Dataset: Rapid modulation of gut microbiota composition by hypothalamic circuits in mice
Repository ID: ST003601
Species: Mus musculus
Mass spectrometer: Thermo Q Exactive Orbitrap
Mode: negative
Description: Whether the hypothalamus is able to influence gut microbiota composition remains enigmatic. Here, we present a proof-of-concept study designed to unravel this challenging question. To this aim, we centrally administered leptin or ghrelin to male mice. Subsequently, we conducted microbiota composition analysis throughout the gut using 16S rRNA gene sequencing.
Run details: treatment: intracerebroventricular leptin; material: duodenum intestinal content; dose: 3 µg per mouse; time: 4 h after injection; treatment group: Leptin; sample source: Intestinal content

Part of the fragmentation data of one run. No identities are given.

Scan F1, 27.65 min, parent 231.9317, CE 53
major (30-100%): m/z 61.9883
moderate (5-30%): m/z 99.9268
minor (0-5%): m/z 70.0543, 139.0752

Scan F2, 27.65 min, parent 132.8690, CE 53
major (30-100%): m/z 68.9958, 132.8692
moderate (5-30%): m/z 71.0140, 81.0094, 89.0365, 91.9916, 112.9871, 115.0051, 119.0380

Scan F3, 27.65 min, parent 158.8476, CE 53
major (30-100%): m/z 91.9917, 120.0450, 158.8479
moderate (5-30%): m/z 55.0634

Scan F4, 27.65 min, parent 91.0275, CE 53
major (30-100%): m/z 62.1271, 63.8971, 78.0308, 79.7461, 80.2724

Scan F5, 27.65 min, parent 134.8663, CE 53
major (30-100%): m/z 65.0144, 92.0262, 134.8669
moderate (5-30%): m/z 89.0250, 91.9921, 105.9851, 107.8732

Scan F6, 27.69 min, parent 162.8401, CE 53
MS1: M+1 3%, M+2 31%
major (30-100%): m/z 61.9883, 162.8405
minor (0-5%): m/z 99.8552, 101.8486, 150.8082

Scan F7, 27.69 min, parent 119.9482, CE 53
major (30-100%): m/z 61.9883
minor (0-5%): m/z 91.9886, 91.9933

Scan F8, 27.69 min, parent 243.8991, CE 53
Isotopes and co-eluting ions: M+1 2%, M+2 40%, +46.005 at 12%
major (30-100%): m/z 61.9883
minor (0-5%): m/z 57.9944, 68.9630, 73.9909, 89.9264, 90.1131, 130.1557, 170.0962, 243.9004

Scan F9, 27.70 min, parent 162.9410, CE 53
major (30-100%): m/z 61.9883
moderate (5-30%): m/z 91.9910
minor (0-5%): m/z 71.9769, 118.9940

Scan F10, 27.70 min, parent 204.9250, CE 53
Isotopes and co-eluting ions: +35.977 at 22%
major (30-100%): m/z 61.9884
moderate (5-30%): m/z 81.1010, 150.0748
minor (0-5%): m/z 53.3605, 59.3353, 75.8183, 77.4591, 91.8324, 105.5890, 107.8241, 139.6662, 158.7698

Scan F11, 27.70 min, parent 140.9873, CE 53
major (30-100%): m/z 70.5216, 104.1318

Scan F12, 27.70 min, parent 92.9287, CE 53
major (30-100%): m/z 61.6092, 65.0145, 80.2621, 84.4196, 92.9288
moderate (5-30%): m/z 56.2949

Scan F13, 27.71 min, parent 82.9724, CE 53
major (30-100%): m/z 60.4156, 61.8422, 69.3757, 70.0564

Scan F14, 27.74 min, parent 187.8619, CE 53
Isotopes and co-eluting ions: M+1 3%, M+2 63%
major (30-100%): m/z 61.9883, 141.8695, 159.8800
moderate (5-30%): m/z 187.8620

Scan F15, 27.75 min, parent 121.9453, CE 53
major (30-100%): m/z 61.9883
moderate (5-30%): m/z 91.9895
minor (0-5%): m/z 55.0587, 63.0063, 94.0308

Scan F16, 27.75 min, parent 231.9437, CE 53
major (30-100%): m/z 61.9884
moderate (5-30%): m/z 99.9268
minor (0-5%): m/z 50.0219, 91.9889, 92.9444, 115.9225, 120.1197

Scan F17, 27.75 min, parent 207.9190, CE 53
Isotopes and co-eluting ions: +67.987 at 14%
major (30-100%): m/z 61.9883
moderate (5-30%): m/z 90.9128, 122.9006

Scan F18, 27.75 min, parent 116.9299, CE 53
major (30-100%): m/z 73.0297, 99.9267, 116.9298
moderate (5-30%): m/z 54.0455, 76.0111, 81.9343

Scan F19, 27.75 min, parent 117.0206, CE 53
major (30-100%): m/z 73.0295, 99.9269
moderate (5-30%): m/z 70.0569, 91.9921, 117.0208

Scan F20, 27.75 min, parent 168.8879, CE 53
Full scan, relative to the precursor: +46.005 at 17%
major (30-100%): m/z 61.9883, 91.9932, 122.8954, 139.9629
moderate (5-30%): m/z 79.9579

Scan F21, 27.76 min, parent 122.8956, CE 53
major (30-100%): m/z 55.8330, 57.2582, 69.9497, 70.8518, 93.5434, 115.6665

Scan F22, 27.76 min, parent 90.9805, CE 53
major (30-100%): m/z 54.6992, 58.2591, 58.7467

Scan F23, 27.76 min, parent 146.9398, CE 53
major (30-100%): m/z 61.9883

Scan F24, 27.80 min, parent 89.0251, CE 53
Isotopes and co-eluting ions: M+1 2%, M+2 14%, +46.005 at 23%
major (30-100%): m/z 89.0250
minor (0-5%): m/z 50.7838, 52.7825, 59.3514, 63.4452, 66.1551, 70.1216

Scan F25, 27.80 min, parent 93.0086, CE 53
major (30-100%): m/z 65.0145, 65.9096, 65.9985, 67.0767, 93.0102

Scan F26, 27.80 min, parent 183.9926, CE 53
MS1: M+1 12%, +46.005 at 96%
major (30-100%): m/z 68.9958, 69.9992
moderate (5-30%): m/z 57.9756, 112.9873, 113.9903
minor (0-5%): m/z 66.8924, 89.0070, 91.9911, 98.1084, 141.0483

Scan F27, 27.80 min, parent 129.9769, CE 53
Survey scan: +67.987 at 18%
major (30-100%): m/z 61.9883
minor (0-5%): m/z 56.0488, 65.9436, 77.9118, 91.8769, 117.0223

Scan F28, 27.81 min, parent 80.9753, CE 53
major (30-100%): m/z 51.2288, 54.7321, 57.2479, 62.6848, 75.2548

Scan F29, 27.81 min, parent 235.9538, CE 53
major (30-100%): m/z 61.9883
minor (0-5%): m/z 65.5041, 81.1575, 123.3563, 186.2889, 217.7099

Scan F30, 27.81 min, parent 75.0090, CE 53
major (30-100%): m/z 75.0090
moderate (5-30%): m/z 62.2255, 71.2084, 72.9933

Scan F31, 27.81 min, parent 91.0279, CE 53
major (30-100%): m/z 53.0565, 63.8201, 69.3111, 69.9035, 76.0770, 78.6861, 78.7948

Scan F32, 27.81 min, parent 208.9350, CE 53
major (30-100%): m/z 61.9883, 82.8809, 87.3998, 91.9894, 96.2130, 147.5459

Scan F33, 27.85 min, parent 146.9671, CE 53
major (30-100%): m/z 61.9883

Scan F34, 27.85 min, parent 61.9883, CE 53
major (30-100%): m/z 61.9883

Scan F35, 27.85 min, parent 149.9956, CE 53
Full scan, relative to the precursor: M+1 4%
major (30-100%): m/z 91.9916, 106.0058, 149.9957
moderate (5-30%): m/z 96.9230

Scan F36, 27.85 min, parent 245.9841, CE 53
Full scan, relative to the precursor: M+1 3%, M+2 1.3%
major (30-100%): m/z 61.9883
minor (0-5%): m/z 68.9958, 91.9903

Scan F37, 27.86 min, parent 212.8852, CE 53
major (30-100%): m/z 61.9882, 120.9002
moderate (5-30%): m/z 91.9894, 140.9978, 184.9037

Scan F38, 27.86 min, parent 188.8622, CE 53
major (30-100%): m/z 61.9883
moderate (5-30%): m/z 62.9853, 91.9938, 124.8928, 142.8698, 160.8802

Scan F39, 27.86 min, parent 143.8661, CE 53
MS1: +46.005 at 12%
major (30-100%): m/z 52.4868, 66.6000, 91.9887, 94.2497, 94.5450, 135.1104

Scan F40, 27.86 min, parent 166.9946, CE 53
major (30-100%): m/z 68.9958
moderate (5-30%): m/z 54.1985, 58.7358, 115.5960, 150.2441, 151.3742

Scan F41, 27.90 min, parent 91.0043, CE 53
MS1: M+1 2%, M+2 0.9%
major (30-100%): m/z 57.2546, 61.1887

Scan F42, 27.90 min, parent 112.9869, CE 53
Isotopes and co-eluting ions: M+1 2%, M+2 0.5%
major (30-100%): m/z 68.9958
minor (0-5%): m/z 112.9869

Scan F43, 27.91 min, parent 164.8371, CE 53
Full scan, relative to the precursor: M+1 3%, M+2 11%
major (30-100%): m/z 164.8372
moderate (5-30%): m/z 61.9884, 91.9908
minor (0-5%): m/z 51.5111

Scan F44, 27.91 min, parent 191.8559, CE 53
major (30-100%): m/z 61.9883, 145.8634, 163.8738
minor (0-5%): m/z 63.9926, 145.1761, 191.8562

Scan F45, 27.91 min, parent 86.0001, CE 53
major (30-100%): m/z 86.0002
moderate (5-30%): m/z 50.0124, 64.8674, 82.7055

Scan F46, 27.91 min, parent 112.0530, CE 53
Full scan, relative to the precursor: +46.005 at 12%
major (30-100%): m/z 112.0532
moderate (5-30%): m/z 62.5314, 68.9959, 74.0119

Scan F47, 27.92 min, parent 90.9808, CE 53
major (30-100%): m/z 56.6257, 60.8158, 63.9869, 68.5317, 69.7378, 72.9931, 73.7976

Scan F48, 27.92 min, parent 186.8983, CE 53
major (30-100%): m/z 61.9883
moderate (5-30%): m/z 91.9925, 122.8955
minor (0-5%): m/z 51.3026, 53.3833, 56.2712, 81.3040, 102.7111, 124.2580

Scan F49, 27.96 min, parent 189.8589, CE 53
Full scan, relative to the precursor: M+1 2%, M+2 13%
major (30-100%): m/z 61.9883, 143.8665, 161.8770
moderate (5-30%): m/z 189.8591
minor (0-5%): m/z 63.9926, 91.9908

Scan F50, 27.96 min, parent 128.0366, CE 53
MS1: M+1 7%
major (30-100%): m/z 79.5197, 91.9905, 128.0368
moderate (5-30%): m/z 52.4330, 77.0646

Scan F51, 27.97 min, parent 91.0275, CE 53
major (30-100%): m/z 50.0442, 50.1118, 50.6967, 53.5198, 73.3966, 74.9091

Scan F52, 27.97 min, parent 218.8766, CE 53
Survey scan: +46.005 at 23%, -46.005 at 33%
major (30-100%): m/z 61.9883, 154.9482
moderate (5-30%): m/z 52.0256, 68.9960, 89.9966, 171.0845, 203.8745, 213.8497

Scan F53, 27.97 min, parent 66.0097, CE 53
major (30-100%): m/z 66.0098
minor (0-5%): m/z 51.7851, 63.0694

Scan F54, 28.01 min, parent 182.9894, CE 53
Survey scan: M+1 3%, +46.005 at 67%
major (30-100%): m/z 68.9958
moderate (5-30%): m/z 112.9871

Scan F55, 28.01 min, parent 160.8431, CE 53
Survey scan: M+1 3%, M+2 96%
major (30-100%): m/z 160.8434
minor (0-5%): m/z 91.9924, 100.0898, 149.9493

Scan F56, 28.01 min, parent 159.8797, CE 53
major (30-100%): m/z 61.9883, 141.8694, 159.8799
moderate (5-30%): m/z 78.8915, 91.9923

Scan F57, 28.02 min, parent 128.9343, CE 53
major (30-100%): m/z 84.9437
moderate (5-30%): m/z 51.4815, 55.0541, 55.4560, 58.0956, 62.8068, 64.6680, 66.1174, 86.6995, 91.9905, 99.4083, 109.2966, 124.8109

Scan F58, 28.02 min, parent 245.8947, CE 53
major (30-100%): m/z 61.9883
minor (0-5%): m/z 68.9956

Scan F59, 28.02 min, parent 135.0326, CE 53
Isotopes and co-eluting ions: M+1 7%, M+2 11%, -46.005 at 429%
major (30-100%): m/z 65.0145, 92.0263, 135.0328
moderate (5-30%): m/z 66.0097, 70.0405, 121.8858

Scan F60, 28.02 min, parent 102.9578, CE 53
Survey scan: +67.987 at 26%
major (30-100%): m/z 51.6409, 54.5279, 60.0290, 61.9882, 69.0953, 70.7392

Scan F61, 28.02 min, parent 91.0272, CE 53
major (30-100%): m/z 51.1951, 60.2454, 74.9360

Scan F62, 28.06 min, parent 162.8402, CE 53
major (30-100%): m/z 61.9883, 162.8403
minor (0-5%): m/z 52.0857, 53.4403, 63.4623, 66.6633, 89.3842, 91.9884, 144.5506, 146.6234, 148.3637

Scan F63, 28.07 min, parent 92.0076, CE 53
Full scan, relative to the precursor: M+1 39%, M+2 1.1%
major (30-100%): m/z 52.3486, 54.1689, 73.7283, 74.6223, 82.4165
